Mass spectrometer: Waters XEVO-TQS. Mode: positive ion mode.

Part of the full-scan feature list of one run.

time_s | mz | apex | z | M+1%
41 | 174.924 | 6.8e6 | - | -
41 | 186.689 | 6.7e6 | - | -
41 | 186.626 | 6.6e6 | - | -
41 | 131.849 | 6.6e6 | - | -
41 | 174.798 | 6.6e6 | - | -
41 | 187.006 | 6.6e6 | - | -
41 | 174.608 | 6.4e6 | - | -
41 | 187.195 | 6.2e6 | - | -
41 | 175.177 | 6.2e6 | - | -
41 | 174.482 | 6.2e6 | - | -
41 | 187.132 | 6.0e6 | - | -
41 | 252.156 | 5.9e6 | - | -
41 | 174.988 | 5.9e6 | - | -
41 | 186.879 | 5.7e6 | - | -
41 | 175.051 | 5.2e6 | - | -
41 | 132.039 | 5.1e6 | - | -
41 | 173.659 | 4.8e6 | - | -
41 | 177.771 | 4.6e6 | - | -
41 | 173.976 | 4.6e6 | - | -
41 | 174.418 | 4.5e6 | - | -
43 | 114.012 | 1.7e7 | - | -
43 | 89.217 | 1.5e7 | - | -
43 | 137.732 | 1.4e7 | - | -
43 | 89.343 | 1.4e7 | - | -
43 | 89.027 | 1.2e7 | - | -
43 | 89.280 | 1.2e7 | - | -
43 | 55.756 | 1.1e7 | - | -
43 | 154.620 | 1.0e7 | - | -
43 | 55.946 | 1.0e7 | - | -
43 | 155.063 | 1.0e7 | - | -
43 | 56.009 | 9.5e6 | - | -
43 | 154.873 | 9.2e6 | - | -
43 | 56.072 | 9.1e6 | - | -
43 | 125.714 | 8.7e6 | - | -
43 | 56.262 | 8.3e6 | - | -
43 | 55.819 | 8.3e6 | - | -
43 | 155.189 | 8.2e6 | - | -
43 | 88.964 | 8.1e6 | - | -
43 | 56.199 | 8.0e6 | - | -
43 | 90.672 | 7.7e6 | - | -
43 | 90.735 | 7.7e6 | - | -
43 | 90.229 | 7.3e6 | - | -
43 | 154.430 | 7.2e6 | - | -
43 | 55.693 | 6.8e6 | - | -
43 | 138.301 | 6.7e6 | - | -
43 | 90.482 | 6.5e6 | - | -
43 | 55.630 | 6.4e6 | - | -
43 | 81.120 | 6.3e6 | - | -
43 | 155.253 | 6.1e6 | - | -
43 | 81.247 | 5.8e6 | - | -
43 | 214.963 | 5.4e6 | - | -
43 | 55.566 | 5.3e6 | - | -
43 | 125.397 | 5.3e6 | - | -
43 | 142.918 | 4.7e6 | - | -
43 | 210.979 | 4.7e6 | - | -
43 | 278.596 | 3.4e6 | - | -
43 | 279.228 | 3.3e6 | - | -
44 | 137.605 | 1.5e7 | - | -
44 | 89.407 | 1.5e7 | - | -
44 | 89.470 | 1.5e7 | - | -
44 | 89.154 | 1.4e7 | - | -
44 | 114.202 | 1.3e7 | - | -
44 | 89.660 | 1.3e7 | - | -
44 | 89.533 | 1.3e7 | - | -
44 | 137.542 | 1.2e7 | - | -
44 | 89.090 | 1.2e7 | - | -
44 | 138.111 | 1.2e7 | - | -
44 | 89.723 | 1.2e7 | - | -
44 | 89.976 | 9.7e6 | - | -
44 | 55.883 | 9.6e6 | - | -
44 | 154.747 | 9.4e6 | - | -
44 | 125.777 | 9.3e6 | - | -
44 | 125.840 | 9.1e6 | - | -
44 | 126.093 | 9.1e6 | - | -
44 | 171.509 | 8.9e6 | - | -
44 | 154.683 | 8.9e6 | - | -
44 | 171.888 | 8.3e6 | - | -
44 | 56.136 | 8.0e6 | - | -
44 | 183.021 | 7.0e6 | - | -
44 | 183.147 | 7.0e6 | - | -
44 | 172.141 | 6.9e6 | - | -
44 | 81.184 | 6.6e6 | - | -
44 | 114.328 | 6.2e6 | - | -
44 | 98.072 | 6.2e6 | - | -
44 | 125.461 | 5.7e6 | - | -
44 | 214.837 | 5.4e6 | - | -
44 | 166.891 | 4.5e6 | - | -
44 | 166.765 | 3.9e6 | - | -
44 | 166.828 | 3.8e6 | - | -
44 | 155.316 | 3.5e6 | - | -
44 | 278.975 | 3.0e6 | - | -
45 | 130.837 | 1.2e7 | - | -
45 | 154.557 | 1.2e7 | - | -
45 | 89.596 | 1.2e7 | - | -
45 | 89.786 | 9.9e6 | - | -
45 | 137.415 | 8.1e6 | - | -
45 | 81.626 | 8.0e6 | - | -
45 | 81.690 | 7.9e6 | - | -
45 | 125.524 | 6.5e6 | - | -
45 | 97.819 | 6.2e6 | - | -
45 | 172.078 | 6.2e6 | - | -
45 | 209.144 | 6.1e6 | - | -
45 | 81.310 | 5.8e6 | - | -
45 | 97.566 | 5.3e6 | - | -
45 | 138.934 | 4.1e6 | - | -
45 | 115.656 | 3.6e6 | - | -
46 | 171.572 | 8.8e6 | - | -
46 | 125.587 | 8.3e6 | - | -
46 | 171.762 | 7.2e6 | - | -
46 | 98.958 | 6.2e6 | - | -
46 | 279.039 | 2.2e6 | - | -
47 | 113.759 | 1.5e7 | - | -
47 | 126.156 | 8.6e6 | - | -
47 | 130.964 | 8.5e6 | - | -
47 | 182.957 | 8.1e6 | - | -
47 | 171.698 | 7.4e6 | - | -
47 | 171.635 | 6.7e6 | - | -
47 | 90.355 | 6.5e6 | - | -
47 | 172.015 | 6.4e6 | - | -
47 | 98.199 | 5.6e6 | - | -
47 | 90.419 | 4.6e6 | - | -
47 | 69.608 | 3.9e6 | - | -
47 | 177.644 | 3.9e6 | - | -
47 | 177.708 | 3.6e6 | - | -
47 | 97.440 | 3.6e6 | - | -
47 | 60.690 | 3.4e6 | - | -
47 | 199.783 | 3.2e6 | - | -
47 | 177.454 | 3.2e6 | - | -
47 | 60.753 | 3.1e6 | - | -
47 | 60.879 | 2.7e6 | - | -
47 | 91.494 | 2.6e6 | - | -
47 | 210.789 | 2.3e6 | - | -
48 | 182.451 | 6.9e6 | - | -
48 | 142.792 | 5.2e6 | - | -
48 | 237.228 | 4.8e6 | - | -
48 | 193.521 | 3.3e6 | - | -
48 | 199.909 | 3.3e6 | - | -
48 | 186.373 | 3.0e6 | - | -
48 | 177.391 | 2.9e6 | - | -
48 | 177.518 | 2.7e6 | - | -
48 | 199.846 | 2.3e6 | - | -
49 | 130.521 | 1.0e7 | - | -
49 | 130.900 | 9.6e6 | - | -
49 | 130.774 | 9.3e6 | - | -
49 | 113.443 | 8.8e6 | - | -
49 | 236.533 | 8.6e6 | - | -
49 | 131.090 | 7.9e6 | - | -
49 | 208.512 | 6.4e6 | - | -
49 | 131.280 | 4.9e6 | - | -
49 | 126.283 | 4.5e6 | - | -
49 | 178.087 | 3.6e6 | - | -
49 | 70.114 | 3.6e6 | - | -
49 | 234.888 | 3.2e6 | - | -
49 | 131.343 | 2.6e6 | - | -
50 | 236.659 | 8.7e6 | - | -
50 | 126.220 | 6.9e6 | - | -
50 | 208.828 | 6.8e6 | - | -
50 | 131.217 | 6.3e6 | - | -
50 | 208.765 | 5.8e6 | - | -
50 | 114.455 | 3.8e6 | - | -
50 | 177.581 | 2.8e6 | - | -
50 | 178.150 | 2.8e6 | - | -
50 | 178.024 | 2.7e6 | - | -
50 | 159.427 | 2.7e6 | - | -
51 | 236.786 | 9.3e6 | - | -
51 | 69.672 | 4.8e6 | - | -
51 | 98.515 | 3.9e6 | - | -
51 | 177.897 | 3.8e6 | - | -
52 | 158.795 | 1.9e7 | - | -
52 | 158.858 | 1.8e7 | - | -
52 | 158.479 | 1.7e7 | - | -
52 | 159.111 | 1.5e7 | - | -
52 | 159.238 | 1.0e7 | - | -
52 | 236.975 | 9.2e6 | - | -
52 | 184.792 | 3.3e6 | - | -
52 | 140.641 | 3.3e6 | - | -
52 | 235.015 | 3.2e6 | - | -
52 | 85.169 | 3.0e6 | - | -
52 | 61.132 | 3.0e6 | - | -
52 | 234.951 | 2.8e6 | - | -
52 | 185.108 | 2.7e6 | - | -
52 | 199.656 | 2.5e6 | - | -
52 | 279.228 | 2.4e6 | - | -
52 | 96.934 | 2.4e6 | - | -
53 | 237.165 | 6.8e6 | - | -
53 | 236.280 | 4.6e6 | - | -
53 | 187.259 | 3.3e6 | - | -
53 | 159.744 | 3.0e6 | - | -
53 | 159.807 | 2.8e6 | - | -
53 | 84.473 | 2.7e6 | - | -
53 | 193.900 | 2.5e6 | - | -
53 | 237.292 | 2.5e6 | - | -
53 | 309.590 | 2.4e6 | - | -
55 | 158.668 | 1.8e7 | - | -
55 | 158.542 | 1.5e7 | - | -
55 | 114.834 | 4.9e6 | - | -
55 | 186.436 | 4.4e6 | - | -
55 | 142.729 | 3.9e6 | - | -
55 | 84.789 | 3.8e6 | - | -
55 | 278.659 | 2.9e6 | - | -
